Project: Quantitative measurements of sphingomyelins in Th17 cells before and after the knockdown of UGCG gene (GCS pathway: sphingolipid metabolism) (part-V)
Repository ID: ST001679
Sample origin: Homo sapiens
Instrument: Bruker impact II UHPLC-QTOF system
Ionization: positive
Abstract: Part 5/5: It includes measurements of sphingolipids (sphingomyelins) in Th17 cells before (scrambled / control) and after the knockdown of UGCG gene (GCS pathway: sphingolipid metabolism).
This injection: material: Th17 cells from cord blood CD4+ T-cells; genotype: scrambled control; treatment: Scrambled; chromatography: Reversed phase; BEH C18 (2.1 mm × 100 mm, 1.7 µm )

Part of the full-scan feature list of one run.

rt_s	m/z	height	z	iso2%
185	591.479	3.9e3	1	-
185	607.454	3.0e3	1	-
185	347.196	3.0e3	1	-
185	648.464	1.8e3	1	-
185	878.635	1.2e3	1	-
185	388.210	1.1e3	-	-
185	585.492	1.1e3	-	-
185	688.517	8.7e3	1	11
185	445.232	3.8e3	-	-
185	427.243	1.7e3	-	-
185	339.287	1.2e3	-	-
185	355.366	1.2e3	-	-
185	484.219	1.1e3	1	-
186	429.258	2.3e3	-	-
186	286.235	2.2e3	1	-
186	560.412	1.5e3	-	-
186	604.438	1.5e3	1	-
186	324.191	1.4e3	-	-
186	835.614	1.1e3	-	-
186	607.957	1.0e3	2	-
186	357.345	9.6e3	1	-
186	343.330	5.0e3	1	-
186	711.384	1.5e3	1	-
187	549.171	1.7e3	-	-
187	308.218	1.3e3	-	-
187	516.387	1.1e3	1	-
187	251.045	3.9e3	1	-
187	401.125	1.6e3	-	-
187	342.201	1.6e3	-	-
187	466.118	1.3e3	-	-
187	385.152	1.2e3	-	-
187	341.351	1.1e3	-	-
187	365.758	1.0e3	-	-
187	672.485	1.0e3	-	-
187	326.229	9.8e2	-	-
188	270.313	5.0e3	1	-
188	448.335	1.8e3	-	-
188	540.408	2.7e3	-	-
188	834.610	1.9e3	-	-
188	584.434	1.8e3	-	-
